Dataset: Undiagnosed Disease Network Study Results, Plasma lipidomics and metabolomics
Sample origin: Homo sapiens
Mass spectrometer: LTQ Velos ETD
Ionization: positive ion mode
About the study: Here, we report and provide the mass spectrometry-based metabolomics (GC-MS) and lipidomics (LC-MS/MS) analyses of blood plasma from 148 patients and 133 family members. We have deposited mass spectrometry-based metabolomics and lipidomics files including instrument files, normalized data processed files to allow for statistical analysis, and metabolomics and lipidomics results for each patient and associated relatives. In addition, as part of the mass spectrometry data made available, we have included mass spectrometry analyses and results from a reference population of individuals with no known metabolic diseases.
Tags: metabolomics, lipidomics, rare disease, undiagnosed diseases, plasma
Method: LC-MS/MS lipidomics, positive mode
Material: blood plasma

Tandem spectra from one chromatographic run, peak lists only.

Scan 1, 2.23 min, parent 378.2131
97.080:36 99.132:56 113.120:26 115.034:35 157.030:47 343.158:33 360.112:67 361.111:94 369.216:100 369.911:29

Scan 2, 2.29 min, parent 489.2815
390.831:9 426.265:8 443.254:8 444.202:11 453.212:7 454.176:11 471.187:54 472.258:38 480.783:100 489.277:40

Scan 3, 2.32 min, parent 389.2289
329.165:7 331.265:6 343.086:8 344.214:9 345.260:8 353.332:9 354.256:9 361.213:10 371.231:51 372.232:100

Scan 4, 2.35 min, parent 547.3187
132.997:16 177.114:16 417.273:18 459.319:17 487.398:13 503.383:22 512.309:24 528.694:26 529.306:100 530.225:96

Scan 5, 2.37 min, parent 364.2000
113.094:11 115.056:13 157.157:20 185.135:63 203.072:89 329.265:22 345.285:13 346.298:73 347.250:100 355.865:36

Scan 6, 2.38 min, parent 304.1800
99.011:8 113.001:6 123.119:5 169.128:7 227.138:6 241.126:6 259.080:5 269.191:19 286.280:26 287.098:100

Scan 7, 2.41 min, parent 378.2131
97.088:36 98.977:53 101.093:30 111.150:29 113.031:32 115.000:48 157.037:59 343.203:41 360.245:98 361.135:100

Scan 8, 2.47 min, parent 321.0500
165.045:6 195.019:100 233.218:4 261.228:7 263.120:3 275.214:6 279.220:7 285.165:7 303.127:49 304.215:5

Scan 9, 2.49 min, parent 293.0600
123.133:4 197.082:47 215.052:100 233.088:6 235.153:5 243.037:17 251.165:4 257.197:6 261.048:95 275.032:93

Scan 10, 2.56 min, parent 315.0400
187.023:8 227.202:12 233.025:9 255.112:23 269.259:21 278.954:8 283.022:100 287.219:12 297.127:68 298.125:22

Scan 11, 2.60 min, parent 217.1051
85.107:7 111.089:9 155.111:27 159.120:40 171.192:15 173.134:85 175.184:39 176.113:16 189.220:27 199.094:100

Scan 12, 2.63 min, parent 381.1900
193.098:46 209.100:74 223.168:34 251.104:66 267.113:88 281.150:58 293.152:79 299.049:81 321.138:100 363.241:90

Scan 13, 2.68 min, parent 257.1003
169.153:8 175.022:39 183.131:8 197.104:8 211.186:14 213.037:9 225.154:11 239.124:64 240.145:8 257.101:100

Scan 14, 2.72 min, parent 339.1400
123.042:48 175.035:48 181.084:20 193.084:21 209.079:100 223.095:18 225.074:23 251.090:26 251.126:40 279.121:72

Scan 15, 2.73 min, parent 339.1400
181.115:24 209.102:73 225.066:31 239.095:33 251.092:84 257.088:25 265.136:27 279.150:100 281.145:40 321.160:95

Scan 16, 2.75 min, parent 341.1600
181.073:30 183.054:31 193.116:15 209.083:100 211.153:15 253.106:42 259.080:20 267.152:16 281.222:16 323.186:43

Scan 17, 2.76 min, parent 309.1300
123.024:19 179.084:22 193.128:20 209.091:18 221.103:28 227.050:18 247.206:18 249.131:73 251.126:59 291.155:100

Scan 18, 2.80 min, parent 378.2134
97.033:28 99.078:37 115.148:37 123.157:25 157.099:30 248.173:24 318.261:21 343.192:38 360.211:67 361.247:100

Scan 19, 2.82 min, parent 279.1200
191.089:39 205.124:10 217.208:8 219.106:19 221.118:17 233.146:19 235.196:8 243.158:20 251.250:9 261.142:100

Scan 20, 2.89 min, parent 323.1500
123.078:12 209.130:31 223.060:16 235.046:15 263.160:33 265.151:16 277.202:16 287.178:12 305.211:100 323.150:37

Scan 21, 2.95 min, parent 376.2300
97.087:10 99.087:39 111.066:8 113.128:12 157.031:52 246.165:10 299.221:9 341.144:42 358.276:15 359.173:100

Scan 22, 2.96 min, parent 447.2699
97.132:13 123.136:17 157.025:12 169.078:23 318.213:30 371.297:17 385.211:14 413.253:41 430.465:30 431.212:100

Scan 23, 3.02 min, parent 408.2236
97.034:59 99.121:45 112.990:71 115.107:45 157.109:32 169.083:42 171.142:32 389.317:41 390.236:97 391.170:100

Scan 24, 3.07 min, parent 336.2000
97.029:17 99.057:10 101.079:11 115.105:17 131.070:12 276.130:13 277.106:11 301.240:13 318.213:100 319.199:52

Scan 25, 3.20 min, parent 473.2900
197.145:13 283.106:14 333.297:20 343.282:29 373.165:100 385.227:11 413.242:12 426.293:13 455.291:43 456.212:38

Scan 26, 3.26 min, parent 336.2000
97.090:18 101.138:14 123.096:15 276.252:14 277.066:16 278.183:15 290.241:15 318.159:97 319.201:53 336.198:100

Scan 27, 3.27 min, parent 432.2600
111.075:5 113.099:5 216.199:11 217.183:7 355.223:5 369.222:6 387.283:5 397.255:15 414.402:12 415.223:100

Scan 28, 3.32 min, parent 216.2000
87.028:23 100.067:100 104.126:9 158.069:7 174.055:10 175.056:3 188.192:7 198.134:88 199.249:66 201.151:4

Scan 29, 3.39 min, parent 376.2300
97.088:10 99.014:40 113.009:10 115.100:8 157.064:44 313.240:9 331.192:13 341.184:38 358.139:27 359.145:100

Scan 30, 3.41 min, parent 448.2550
97.069:15 99.028:17 123.015:14 169.053:22 318.147:33 403.272:16 413.211:30 430.341:29 431.223:100 448.252:16

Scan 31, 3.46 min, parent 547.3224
417.207:64 418.258:13 449.066:14 459.198:11 487.072:23 489.170:16 512.347:23 528.490:15 529.348:96 530.311:100

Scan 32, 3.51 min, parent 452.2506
99.044:52 111.124:24 113.026:33 123.126:30 156.999:29 392.330:23 418.267:25 433.333:35 434.281:100 435.214:56

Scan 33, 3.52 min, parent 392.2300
96.987:20 99.006:30 113.032:25 123.126:14 157.077:31 329.161:14 332.270:14 357.219:33 374.285:57 375.164:100

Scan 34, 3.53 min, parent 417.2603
97.114:8 99.135:11 123.070:8 157.068:9 341.199:20 355.190:13 373.240:18 383.174:31 400.487:30 401.208:100

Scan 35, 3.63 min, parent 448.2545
99.007:23 115.088:20 169.157:31 318.236:45 371.214:21 385.338:18 403.236:17 413.280:35 430.523:58 431.231:100

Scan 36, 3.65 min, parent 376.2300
97.070:10 99.057:35 113.032:9 157.032:49 169.048:8 299.109:8 313.047:8 341.085:43 358.390:23 359.168:100

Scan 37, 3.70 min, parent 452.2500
99.111:42 113.022:38 123.025:28 157.046:18 322.172:21 392.233:28 417.300:17 433.312:43 434.340:100 435.263:64

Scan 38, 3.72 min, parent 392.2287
97.132:19 99.042:25 113.078:23 115.112:19 157.071:28 341.152:14 357.185:32 373.418:14 374.271:58 375.170:100

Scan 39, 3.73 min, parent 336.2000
115.138:14 123.020:21 215.229:15 248.268:11 276.246:11 290.158:10 300.288:10 301.253:10 318.244:100 319.229:51

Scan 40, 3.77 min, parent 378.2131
97.099:54 99.117:47 101.010:31 113.011:43 115.120:48 123.123:35 157.106:38 248.091:31 360.103:68 361.180:100

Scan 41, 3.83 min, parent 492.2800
113.021:22 123.016:31 157.073:24 362.257:52 432.314:34 457.107:65 473.735:35 474.505:100 475.217:91 492.287:99

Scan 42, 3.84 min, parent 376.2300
97.045:9 99.011:35 113.049:9 157.014:50 299.207:8 313.089:8 331.174:9 341.165:36 358.340:27 359.190:100

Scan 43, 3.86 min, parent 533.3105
403.312:42 445.204:22 457.318:18 473.348:38 487.336:22 497.367:22 498.344:36 515.315:100 516.346:100 524.873:63

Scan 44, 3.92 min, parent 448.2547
115.084:15 123.156:16 157.058:15 169.084:27 318.203:35 392.119:46 403.260:16 413.320:34 430.421:40 431.237:100

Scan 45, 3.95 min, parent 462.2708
113.003:11 123.094:10 157.111:16 169.080:12 399.296:13 417.275:10 427.205:43 443.322:11 444.388:35 445.239:100

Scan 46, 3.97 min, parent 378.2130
97.098:45 99.050:76 111.103:30 113.089:38 115.129:40 141.103:34 157.024:64 248.197:27 360.320:73 361.204:100

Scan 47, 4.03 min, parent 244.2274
86.118:4 87.072:17 100.092:100 104.072:6 167.167:10 226.227:79 227.176:49

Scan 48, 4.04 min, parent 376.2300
99.040:30 113.084:9 115.126:7 133.118:17 157.022:50 169.154:8 299.149:10 341.232:39 358.304:17 359.163:100

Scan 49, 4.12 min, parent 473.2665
230.239:20 343.162:21 385.163:23 413.325:17 427.378:16 437.158:19 438.327:16 454.381:18 455.275:100 456.200:83

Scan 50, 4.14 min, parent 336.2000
101.051:9 115.099:13 123.143:9 248.272:10 276.187:11 278.289:8 300.258:14 301.091:10 318.176:100 319.112:42

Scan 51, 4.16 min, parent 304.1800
99.082:5 111.110:6 113.092:4 157.161:4 169.139:6 227.193:5 258.246:4 269.240:14 286.225:35 287.159:100

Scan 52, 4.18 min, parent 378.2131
97.051:70 99.053:98 113.013:71 115.012:100 123.049:79 141.015:67 157.152:61 248.159:66 360.318:80 361.191:62

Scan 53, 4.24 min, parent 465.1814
331.170:4 377.130:4 387.218:64 408.285:4 409.140:74 409.746:3 433.186:100 447.308:7

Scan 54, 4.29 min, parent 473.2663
255.160:17 343.225:20 385.154:21 413.210:16 415.298:15 427.318:15 437.290:16 438.272:21 455.117:100 456.211:76

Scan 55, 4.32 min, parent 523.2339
335.262:19 393.228:26 435.288:26 447.473:20 449.369:21 463.274:49 465.213:100 477.376:20 504.503:31 505.380:92

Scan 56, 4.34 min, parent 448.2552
99.019:13 113.064:12 115.065:15 169.138:17 318.187:24 391.095:18 392.116:100 413.190:27 430.393:32 431.235:77

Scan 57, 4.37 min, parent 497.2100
197.051:13 401.227:44 419.204:100 439.223:6 440.168:21 441.139:13 447.155:22 465.177:57 479.193:30

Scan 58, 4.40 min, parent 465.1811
331.206:4 387.202:62 408.280:5 409.158:81 433.154:100 433.768:3 447.314:4

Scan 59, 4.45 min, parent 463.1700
275.009:14 351.040:20 407.103:100 463.165:31

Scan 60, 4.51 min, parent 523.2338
393.319:13 409.138:6 423.250:7 447.379:12 461.248:6 463.196:19 465.150:100 487.419:6 504.457:8 505.410:31
